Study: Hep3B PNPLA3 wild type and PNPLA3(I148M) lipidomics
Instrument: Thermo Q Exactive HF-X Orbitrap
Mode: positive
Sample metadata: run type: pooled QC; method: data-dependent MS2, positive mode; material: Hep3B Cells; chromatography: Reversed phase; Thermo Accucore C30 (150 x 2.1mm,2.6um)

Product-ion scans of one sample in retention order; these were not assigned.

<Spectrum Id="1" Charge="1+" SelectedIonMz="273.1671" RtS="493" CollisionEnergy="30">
<MZ>61.9907 81.9752 89.9905 214.1398 214.1530 218.1008 228.2662 273.1663</MZ>
<intensity>16.6 11.3 11.1 42.7 21.1 11.7 14.1 100.0</intensity>
</Spectrum>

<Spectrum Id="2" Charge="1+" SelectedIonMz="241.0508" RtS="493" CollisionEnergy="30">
<MZ>55.9056 89.0168 105.1318 108.9586 141.1181 177.0082 241.0504</MZ>
<intensity>22.4 18.6 19.7 24.5 20.6 61.0 100.0</intensity>
</Spectrum>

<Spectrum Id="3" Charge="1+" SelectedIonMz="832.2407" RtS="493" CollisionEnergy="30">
<MZ>57.9190 61.9831 121.0304 214.8258 251.1061 343.7245 374.8821 411.4300 427.0215 453.0434 534.5906 608.0585 622.7100</MZ>
<intensity>29.1 33.3 31.8 100.0 34.2 32.2 33.0 29.9 31.6 33.9 33.7 33.3 34.7</intensity>
</Spectrum>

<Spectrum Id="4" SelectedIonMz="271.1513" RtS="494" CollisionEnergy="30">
<MZ>66.8944 93.0438 271.1512</MZ>
<intensity>22.2 24.3 100.0</intensity>
</Spectrum>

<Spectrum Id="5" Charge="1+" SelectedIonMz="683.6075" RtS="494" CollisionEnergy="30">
<MZ>57.0889 85.9667 165.9554 268.1842 302.7900 365.2958 378.4679 382.3850 384.3252 556.4266 559.0393 629.2776</MZ>
<intensity>19.1 18.7 23.9 19.2 75.7 19.8 19.5 20.8 100.0 21.3 21.6 17.9</intensity>
</Spectrum>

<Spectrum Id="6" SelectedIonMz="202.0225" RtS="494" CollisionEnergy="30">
<MZ>53.0053 114.8925 149.0959 167.1065 170.1173 179.0063 180.0384 185.0809 185.1175 193.8313 202.0219</MZ>
<intensity>12.4 11.6 15.6 45.7 20.1 100.0 10.7 13.5 12.9 11.8 21.8</intensity>
</Spectrum>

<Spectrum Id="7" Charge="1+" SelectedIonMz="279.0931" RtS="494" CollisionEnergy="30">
<MZ>56.0742 62.0446 149.0231 258.0488 279.0927</MZ>
<intensity>5.6 7.2 15.7 6.3 100.0</intensity>
</Spectrum>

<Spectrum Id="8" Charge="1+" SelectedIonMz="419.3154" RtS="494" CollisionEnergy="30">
<MZ>71.0862 78.0142 81.0080 87.0261 93.0611 110.0082 124.8840 274.1961 302.7819 302.8019</MZ>
<intensity>56.1 50.6 45.5 43.4 42.0 41.3 44.1 42.3 100.0 74.7</intensity>
</Spectrum>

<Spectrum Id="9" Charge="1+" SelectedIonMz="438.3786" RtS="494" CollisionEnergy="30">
<MZ>62.9648 63.0510 102.0298 133.0855 151.0696 189.0381 201.9761 302.7823 302.8026 317.7545 432.8160</MZ>
<intensity>34.1 38.9 35.5 38.1 38.6 33.8 34.7 100.0 56.7 37.6 40.0</intensity>
</Spectrum>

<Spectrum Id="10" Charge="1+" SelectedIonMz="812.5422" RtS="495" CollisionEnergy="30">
<MZ>59.8953 114.8895 120.9074 213.2153 236.1318 244.2642 266.0465 302.7885 529.6011 576.6411 609.0250</MZ>
<intensity>75.2 61.5 61.0 66.0 67.7 71.8 65.2 100.0 78.3 78.3 69.8</intensity>
</Spectrum>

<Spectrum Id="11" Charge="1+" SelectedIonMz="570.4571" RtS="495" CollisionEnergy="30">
<MZ>51.0673 53.0303 61.0863 72.9442 89.0602 111.1199 130.1521 133.0856 136.0712 302.7910 432.8316 523.6134</MZ>
<intensity>20.1 19.0 18.8 21.4 99.5 18.6 17.5 75.2 19.9 100.0 20.1 21.1</intensity>
</Spectrum>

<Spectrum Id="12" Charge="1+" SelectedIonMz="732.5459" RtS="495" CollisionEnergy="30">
<MZ>89.0600 147.8079 150.8468 175.8256 214.1563 214.1659 287.0122 302.7984 384.3257 401.3508</MZ>
<intensity>28.3 19.1 21.9 19.2 29.6 100.0 20.4 26.4 59.6 21.4</intensity>
</Spectrum>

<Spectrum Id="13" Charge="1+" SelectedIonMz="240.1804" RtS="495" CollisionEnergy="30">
<MZ>73.0289 89.0600 98.9211 195.1221 214.8406 217.0394 238.1227</MZ>
<intensity>67.0 86.6 36.4 100.0 35.9 83.3 47.5</intensity>
</Spectrum>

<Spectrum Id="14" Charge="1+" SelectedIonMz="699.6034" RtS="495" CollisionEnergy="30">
<MZ>145.8742 184.0731 243.2951 301.3557 302.7897 384.3257</MZ>
<intensity>58.4 88.1 54.1 56.6 84.3 100.0</intensity>
</Spectrum>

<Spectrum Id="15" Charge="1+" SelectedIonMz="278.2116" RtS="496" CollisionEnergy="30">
<MZ>72.8844 88.1005 214.8602 278.2107</MZ>
<intensity>28.1 26.3 100.0 76.9</intensity>
</Spectrum>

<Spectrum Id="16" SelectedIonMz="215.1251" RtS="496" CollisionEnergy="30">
<MZ>192.0264 199.0505 215.1252</MZ>
<intensity>11.3 11.9 100.0</intensity>
</Spectrum>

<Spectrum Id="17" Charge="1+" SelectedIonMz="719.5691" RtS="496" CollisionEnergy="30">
<MZ>74.0687 127.9702 184.0732 198.2546 206.9280 212.2671 302.7944 314.3192 355.3066 399.1122 401.9050 674.3702</MZ>
<intensity>17.0 17.1 100.0 18.0 20.4 35.7 43.0 25.1 20.3 21.2 20.7 20.2</intensity>
</Spectrum>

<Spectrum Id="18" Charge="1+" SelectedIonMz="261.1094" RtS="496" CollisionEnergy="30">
<MZ>105.9632 139.9841 146.8223 214.8943 261.1095</MZ>
<intensity>22.4 23.1 20.9 93.9 100.0</intensity>
</Spectrum>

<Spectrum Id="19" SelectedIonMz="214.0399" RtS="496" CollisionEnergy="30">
<MZ>113.8513 171.9575 191.0237 214.0395</MZ>
<intensity>11.6 11.4 100.0 26.7</intensity>
</Spectrum>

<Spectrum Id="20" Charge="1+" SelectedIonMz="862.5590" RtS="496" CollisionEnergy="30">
<MZ>164.0414 254.8763 289.1302 302.7850 316.9530 451.5207 849.8830</MZ>
<intensity>68.0 67.7 67.2 100.0 71.1 68.5 91.9</intensity>
</Spectrum>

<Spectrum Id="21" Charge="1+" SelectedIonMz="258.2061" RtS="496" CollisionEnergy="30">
<MZ>73.9972 74.0969 105.0995 106.8696 155.0381 157.0282 220.0825 235.0499</MZ>
<intensity>92.3 83.1 72.2 80.3 80.2 77.5 79.1 100.0</intensity>
</Spectrum>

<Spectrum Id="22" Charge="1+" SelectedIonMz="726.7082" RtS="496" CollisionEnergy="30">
<MZ>59.9379 184.0734 246.7755 302.7920 359.9540 395.0222 477.1962</MZ>
<intensity>24.1 100.0 24.9 31.8 23.4 31.4 32.3</intensity>
</Spectrum>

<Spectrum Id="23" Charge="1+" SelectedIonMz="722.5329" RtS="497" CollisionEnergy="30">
<MZ>92.9642 184.0735 222.1099 290.3006 299.2044 302.7873 310.1371 630.8297 701.6924</MZ>
<intensity>17.0 100.0 18.3 17.0 17.6 78.6 18.6 18.3 24.8</intensity>
</Spectrum>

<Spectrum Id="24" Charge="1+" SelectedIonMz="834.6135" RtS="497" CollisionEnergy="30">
<MZ>62.0529 68.6058 85.4198 157.8815 174.5779 214.6587 214.6701 230.4813 403.5140 718.1387</MZ>
<intensity>42.2 40.4 46.4 52.8 44.6 100.0 83.0 54.3 47.3 52.5</intensity>
</Spectrum>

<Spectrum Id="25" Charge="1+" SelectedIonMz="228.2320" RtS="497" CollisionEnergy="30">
<MZ>53.9139 54.0753 92.0751 149.0595 163.9647 205.0042 205.0401 206.7952 215.1452 228.2320</MZ>
<intensity>9.7 12.4 10.0 15.5 11.8 10.5 13.4 10.8 32.1 100.0</intensity>
</Spectrum>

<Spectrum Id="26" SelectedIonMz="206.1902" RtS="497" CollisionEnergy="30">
<MZ>53.0225 94.0493 124.8679 182.8189 186.1742 189.8572 191.8582 206.1899</MZ>
<intensity>8.3 8.7 8.4 9.3 8.1 8.7 9.6 100.0</intensity>
</Spectrum>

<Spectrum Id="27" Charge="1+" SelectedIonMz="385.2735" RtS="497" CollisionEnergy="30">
<MZ>91.0545 119.0856 133.9777 257.8042 285.0095 297.2961 302.7858</MZ>
<intensity>48.7 32.8 28.1 28.7 30.1 32.1 100.0</intensity>
</Spectrum>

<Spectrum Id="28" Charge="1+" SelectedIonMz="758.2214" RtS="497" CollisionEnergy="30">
<MZ>57.8996 65.9005 121.8682 214.7675</MZ>
<intensity>24.1 27.4 28.3 100.0</intensity>
</Spectrum>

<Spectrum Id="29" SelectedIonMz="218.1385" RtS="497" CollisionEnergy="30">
<MZ>98.8816 137.0958 151.0753 153.9331 183.1013 214.1927</MZ>
<intensity>24.3 21.0 86.7 19.5 39.4 100.0</intensity>
</Spectrum>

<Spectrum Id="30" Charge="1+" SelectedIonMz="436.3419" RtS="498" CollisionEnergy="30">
<MZ>149.0230 156.8889 302.7905 303.8604 324.7152</MZ>
<intensity>41.5 23.6 100.0 31.1 25.2</intensity>
</Spectrum>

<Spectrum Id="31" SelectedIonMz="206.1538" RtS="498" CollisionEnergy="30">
<MZ>58.0552 62.0707 66.0618 183.0375 206.1536</MZ>
<intensity>9.3 6.9 7.6 8.7 100.0</intensity>
</Spectrum>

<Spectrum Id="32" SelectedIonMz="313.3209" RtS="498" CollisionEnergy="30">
<MZ>142.1591 172.1693 205.1478 238.8097 245.9287 250.1230 302.7798 302.8011 313.3208</MZ>
<intensity>89.5 80.1 31.6 33.7 31.9 35.9 87.5 100.0 55.4</intensity>
</Spectrum>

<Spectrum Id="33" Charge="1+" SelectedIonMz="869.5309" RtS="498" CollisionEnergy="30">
<MZ>129.1423 244.9463 261.8811 302.7803 302.7975 450.0357 482.4272 689.7665 701.4451 768.3573</MZ>
<intensity>34.6 32.2 35.4 58.2 100.0 32.6 35.6 39.5 49.4 34.4</intensity>
</Spectrum>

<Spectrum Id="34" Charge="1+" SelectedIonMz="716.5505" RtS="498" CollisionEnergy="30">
<MZ>62.0026 89.0602 153.9824 288.6847 302.7890 364.6806 540.0659 688.6771</MZ>
<intensity>93.8 98.8 68.3 70.1 100.0 82.7 71.3 81.2</intensity>
</Spectrum>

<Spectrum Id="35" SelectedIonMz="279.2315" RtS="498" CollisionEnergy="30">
<MZ>62.9894 67.9758 123.0700 136.8811 149.0232</MZ>
<intensity>42.1 41.5 40.0 53.1 100.0</intensity>
</Spectrum>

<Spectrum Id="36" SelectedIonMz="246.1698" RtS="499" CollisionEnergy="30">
<MZ>53.9750 83.9543 84.9600 92.1246 137.8902 145.0174 147.0906 165.1867 195.7930</MZ>
<intensity>59.2 65.1 100.0 58.7 61.7 57.5 69.6 66.8 59.9</intensity>
</Spectrum>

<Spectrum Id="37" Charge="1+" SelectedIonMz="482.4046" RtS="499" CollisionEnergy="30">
<MZ>56.9502 82.1102 89.0601 133.0856 169.1671 174.1365 177.2140 211.0721 211.0971 239.7898 268.9854 302.7823 302.7990 401.2653 441.2986</MZ>
<intensity>49.3 47.9 100.0 78.0 55.9 48.3 46.9 77.5 53.3 55.8 52.7 64.5 70.3 54.1 60.1</intensity>
</Spectrum>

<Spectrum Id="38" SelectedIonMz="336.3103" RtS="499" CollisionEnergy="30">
<MZ>63.9793 79.0478 145.0569 229.0055 302.7945</MZ>
<intensity>17.7 18.1 19.4 18.7 100.0</intensity>
</Spectrum>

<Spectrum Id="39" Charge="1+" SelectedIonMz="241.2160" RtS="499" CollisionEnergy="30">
<MZ>88.9632 177.0084 196.0868 214.7599 241.2158</MZ>
<intensity>59.2 100.0 59.5 58.1 91.3</intensity>
</Spectrum>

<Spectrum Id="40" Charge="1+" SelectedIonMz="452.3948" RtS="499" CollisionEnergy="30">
<MZ>66.0041 89.0602 96.0580 152.1804 214.0531 244.9610 274.8582 302.7889 330.9612 334.8214 387.6849 447.5292</MZ>
<intensity>67.1 86.0 56.9 60.2 58.6 58.1 74.3 100.0 70.1 56.2 56.9 59.0</intensity>
</Spectrum>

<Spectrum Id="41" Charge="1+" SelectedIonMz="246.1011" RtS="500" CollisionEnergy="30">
<MZ>62.0201 84.9602 169.0857</MZ>
<intensity>70.3 100.0 57.0</intensity>
</Spectrum>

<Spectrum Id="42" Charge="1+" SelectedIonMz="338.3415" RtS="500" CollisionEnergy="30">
<MZ>92.0718 159.9469 171.1370 302.7888</MZ>
<intensity>60.4 59.6 100.0 91.5</intensity>
</Spectrum>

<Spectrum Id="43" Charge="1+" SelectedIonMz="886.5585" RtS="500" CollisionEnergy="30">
<MZ>62.9881 107.0098 108.0222 175.8118 197.9180 210.7770 210.7911 210.8013 245.1744 285.2275 302.7817 302.7986 387.2866 477.3781 611.1174 787.6392 816.8327 820.6441</MZ>
<intensity>7.8 8.5 8.3 8.3 8.5 17.8 100.0 20.5 9.5 10.0 10.6 17.6 13.2 10.0 10.7 10.6 9.3 9.5</intensity>
</Spectrum>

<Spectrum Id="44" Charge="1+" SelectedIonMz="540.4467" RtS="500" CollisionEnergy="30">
<MZ>62.0900 88.9000 89.0602 94.9612 133.0854 168.8349 185.0998 302.7876 419.4845</MZ>
<intensity>38.1 38.8 100.0 36.6 68.2 32.9 35.1 90.0 43.0</intensity>
</Spectrum>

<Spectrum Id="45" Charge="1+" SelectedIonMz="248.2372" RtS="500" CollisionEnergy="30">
<MZ>62.9308 63.9997 74.9854 157.0936 217.0091 248.2371</MZ>
<intensity>10.4 11.6 11.7 11.6 10.6 100.0</intensity>
</Spectrum>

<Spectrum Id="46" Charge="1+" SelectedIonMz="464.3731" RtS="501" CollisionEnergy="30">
<MZ>76.0793 78.0535 98.8662 116.0324 116.8553 146.1624 171.1382 302.7816 302.8018 346.2432 351.3301</MZ>
<intensity>48.3 44.3 49.9 50.8 48.0 50.0 55.3 97.1 100.0 48.9 51.4</intensity>
</Spectrum>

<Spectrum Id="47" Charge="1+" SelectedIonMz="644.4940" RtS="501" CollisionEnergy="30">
<MZ>61.9874 68.0765 89.0600 99.8858 302.7950 403.9840</MZ>
<intensity>32.3 30.7 100.0 26.3 48.1 30.6</intensity>
</Spectrum>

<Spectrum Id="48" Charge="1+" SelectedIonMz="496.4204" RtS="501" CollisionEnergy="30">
<MZ>57.9017 75.0795 89.0602 133.0860 152.9511 266.7047 302.7858 474.9123</MZ>
<intensity>42.0 43.0 100.0 49.4 38.9 42.4 52.8 46.7</intensity>
</Spectrum>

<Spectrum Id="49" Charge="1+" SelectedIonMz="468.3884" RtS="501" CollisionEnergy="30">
<MZ>62.0210 133.0858 158.9491 271.2546 301.0826 302.7890 445.9432</MZ>
<intensity>100.0 61.4 61.7 60.0 70.3 84.2 57.3</intensity>
</Spectrum>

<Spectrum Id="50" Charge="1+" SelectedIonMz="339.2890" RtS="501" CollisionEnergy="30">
<MZ>69.4569 73.2068 99.7670 108.4450 214.3162 224.6665 239.5102 302.7956 311.1481 334.1577</MZ>
<intensity>37.8 33.8 34.9 34.4 100.0 36.5 36.5 62.8 36.2 38.6</intensity>
</Spectrum>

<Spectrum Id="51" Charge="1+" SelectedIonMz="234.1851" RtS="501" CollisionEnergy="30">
<MZ>73.0289 182.2123 214.7731 217.1069 220.8796 234.1850</MZ>
<intensity>16.3 8.9 10.1 14.2 9.8 100.0</intensity>
</Spectrum>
